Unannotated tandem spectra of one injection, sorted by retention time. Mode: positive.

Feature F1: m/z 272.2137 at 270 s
<moz>159.070 160.074 172.078 173.083 184.077 185.084 186.091 270.188</moz>
<relInt>10000 928 4471 990 4225 1667 774 5406</relInt>

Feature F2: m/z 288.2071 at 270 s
<moz>146.056 147.067 158.063 159.068 160.077 162.057 172.078 175.063 176.069 186.086 188.071 189.079 202.087 286.186</moz>
<relInt>1360 1909 983 10000 1502 1635 1804 8280 2070 3157 3507 983 690 5112</relInt>

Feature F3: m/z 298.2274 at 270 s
<moz>145.045 159.069 160.074 161.070 172.076 173.082 177.044 186.089 197.079 198.093 200.106 212.108 224.109 296.203</moz>
<relInt>651 6435 2205 711 10000 3542 542 1265 1000 1747 614 1024 566 2784</relInt>

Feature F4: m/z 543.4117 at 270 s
<moz>270.187 271.190 272.203 273.205</moz>
<relInt>3008 542 10000 1597</relInt>

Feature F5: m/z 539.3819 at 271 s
<moz>187.097 190.126 270.186 271.189 272.203 273.204 274.921 319.355 409.479 433.158</moz>
<relInt>410 451 10000 1394 8252 1216 410 464 533 478</relInt>

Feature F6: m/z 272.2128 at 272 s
<moz>159.070 160.074 172.079 173.082 184.077 185.084 186.089 198.091 270.187</moz>
<relInt>10000 1327 3648 1113 2977 910 549 458 3058</relInt>

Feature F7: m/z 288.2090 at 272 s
<moz>130.068 147.068 158.062 159.069 160.074 162.057 172.078 175.064 176.069 186.089 188.072 200.109 270.186 286.189</moz>
<relInt>561 792 719 10000 1027 2418 2132 5355 986 2402 1405 537 716 1784</relInt>

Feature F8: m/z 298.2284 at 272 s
<moz>158.061 159.070 160.074 172.078 173.086 183.071 184.076 185.082 186.092 198.088 199.096 210.095 212.107 296.203</moz>
<relInt>757 10000 1616 9035 1865 619 1463 670 1070 786 634 714 874 2761</relInt>

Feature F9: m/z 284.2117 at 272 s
<moz>118.061 146.059 159.068 160.066 172.074 174.057 175.064 184.077 186.059 187.064 188.070 198.089 201.084 202.093</moz>
<relInt>983 3586 2703 1917 2408 1793 6782 3906 10000 1744 2186 2186 1523 1917</relInt>

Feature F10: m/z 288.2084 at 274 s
<moz>146.060 147.070 158.062 159.069 160.073 162.057 172.077 175.064 176.070 186.090 187.094 188.071 270.182 286.186</moz>
<relInt>1408 1127 1012 10000 842 2616 2894 7197 1350 3030 704 1843 550 1878</relInt>

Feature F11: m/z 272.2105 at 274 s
<moz>146.062 147.066 159.068 160.076 172.077 173.084 175.060 184.076 185.083 186.061 188.069 198.096 201.078 270.187</moz>
<relInt>1303 726 9092 2129 6880 2541 2740 4274 3235 2508 825 775 1122 10000</relInt>

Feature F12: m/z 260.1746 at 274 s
<moz>130.062 143.071 144.087 146.062 147.063 160.077 174.063 175.065 176.068 188.076 200.070 202.086 213.068 258.153</moz>
<relInt>556 556 720 967 1769 576 452 10000 844 596 494 494 658 1975</relInt>

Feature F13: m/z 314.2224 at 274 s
<moz>144.046 158.061 159.071 160.072 172.075 173.081 174.055 183.069 184.074 185.081 188.070 198.092 230.115 296.200</moz>
<relInt>2908 3104 10000 3104 6256 2858 2908 2858 7144 5075 3104 3992 3448 3056</relInt>

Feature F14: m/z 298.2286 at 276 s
<moz>145.051 159.069 160.073 172.076 173.082 183.063 184.078 186.093 198.092 210.090 211.094 296.203</moz>
<relInt>491 10000 1528 9674 2105 469 1195 1376 1117 551 427 1440</relInt>

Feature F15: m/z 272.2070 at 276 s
<moz>149.118 159.068 159.160 160.073 172.077 173.085 175.060 184.078 185.085 186.060 187.094 188.071 198.094 270.186</moz>
<relInt>1381 9756 1171 2132 7087 2493 2732 10000 3482 4953 1981 1832 1471 6936</relInt>

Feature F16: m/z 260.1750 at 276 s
<moz>130.069 146.061 147.071 148.069 154.078 159.040 162.059 163.996 175.065 176.066 186.055 188.070 189.075 258.171</moz>
<relInt>930 2582 1472 749 904 620 671 775 10000 646 3359 3021 3125 1343</relInt>

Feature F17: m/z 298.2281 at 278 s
<moz>145.056 158.062 159.068 160.073 172.077 173.083 183.067 184.078 185.087 186.091 198.093 210.096 212.104 296.201</moz>
<relInt>432 567 9572 1158 10000 2441 438 1392 562 915 1149 696 622 3544</relInt>

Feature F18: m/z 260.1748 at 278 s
<moz>146.060 147.069 174.055 175.062 176.063 186.057 200.196 258.155</moz>
<relInt>1116 2848 1039 10000 1385 924 731 1770</relInt>

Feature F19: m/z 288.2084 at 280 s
<moz>146.060 147.071 159.070 174.059 175.064 176.068 186.056 187.059 188.071 189.076 202.091 286.186</moz>
<relInt>1580 1763 836 521 10000 1661 3307 465 2728 433 556 4233</relInt>

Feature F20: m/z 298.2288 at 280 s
<moz>159.068 160.074 172.076 173.083 183.071 184.078 186.093 196.076 197.078 198.091 199.097 210.092 212.103 296.203</moz>
<relInt>9153 1357 10000 3556 742 1002 938 747 541 911 572 1065 594 4797</relInt>

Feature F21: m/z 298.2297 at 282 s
<moz>158.062 159.069 160.074 172.077 173.084 184.077 186.092 196.078 198.093 210.092 296.203</moz>
<relInt>542 10000 1644 9404 1860 1078 633 423 993 611 2504</relInt>

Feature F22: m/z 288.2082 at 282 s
<moz>146.061 147.070 159.069 172.079 174.056 175.063 176.069 186.056 187.063 188.071 189.079 201.080 202.086 286.185</moz>
<relInt>1444 1907 1020 635 512 10000 2333 3696 870 2376 629 522 639 6915</relInt>

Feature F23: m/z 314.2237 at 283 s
<moz>130.065 159.069 172.078 174.059 175.060 176.067 183.073 184.079 185.077 188.075 196.079 198.091 296.203 312.200</moz>
<relInt>2426 10000 7602 2399 2939 3236 2561 5607 2345 2426 2830 2588 2076 3424</relInt>

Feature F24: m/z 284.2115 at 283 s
<moz>132.047 146.062 147.067 159.067 172.077 174.055 175.064 184.074 185.082 186.056 187.062 188.072 200.072 202.085</moz>
<relInt>608 1705 944 1580 1656 1929 5913 3494 1608 10000 790 887 734 1153</relInt>

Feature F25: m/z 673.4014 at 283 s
<moz>85.030 169.054 211.140 286.194 288.203 315.105 316.100 381.262 382.265 383.689 391.091 465.237 503.236 527.334</moz>
<relInt>2061 3031 2972 2001 1698 10000 2122 8789 2548 2850 1577 1698 3880 2607</relInt>

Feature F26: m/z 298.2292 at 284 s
<moz>158.061 159.069 160.072 172.076 173.083 184.077 185.086 186.091 198.090 210.091 296.203</moz>
<relInt>443 9671 996 10000 1789 1163 423 799 1183 519 1067</relInt>

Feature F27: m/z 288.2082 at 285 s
<moz>146.060 147.069 159.068 175.064 176.067 186.056 188.072 189.078 202.088 286.186</moz>
<relInt>1351 1603 421 10000 1307 2065 2740 646 663 3785</relInt>

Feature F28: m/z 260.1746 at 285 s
<moz>132.083 147.071 156.086 174.055 175.063 176.061 184.110 186.054 188.070 189.082 194.093 258.146</moz>
<relInt>1196 2152 1531 1196 10000 2297 957 6891 4068 4068 1340 1674</relInt>

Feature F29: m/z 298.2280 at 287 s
<moz>159.071 160.075 172.078 173.084 183.072 184.078 185.081 196.078 197.083 198.091 210.091 212.106 224.110 296.203</moz>
<relInt>5142 597 4035 1004 1392 1646 744 801 699 1481 1640 616 616 10000</relInt>

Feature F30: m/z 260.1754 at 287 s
<moz>92.064 146.064 147.071 161.071 172.076 175.066 176.063 186.053 188.075 189.082 200.070 253.957 258.158</moz>
<relInt>1290 2660 846 806 1129 10000 4960 1129 2136 1290 968 806 927</relInt>

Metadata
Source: Pseudomonas aeruginosa
Acquired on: microTOF LC
Study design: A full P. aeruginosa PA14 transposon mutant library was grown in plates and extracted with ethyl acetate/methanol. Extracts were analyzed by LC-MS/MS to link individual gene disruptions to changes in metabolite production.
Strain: PA14
Genotype: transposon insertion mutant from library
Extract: ethyl acetate/methanol
Project: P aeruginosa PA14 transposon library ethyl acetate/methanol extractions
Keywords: proteomics
MassIVE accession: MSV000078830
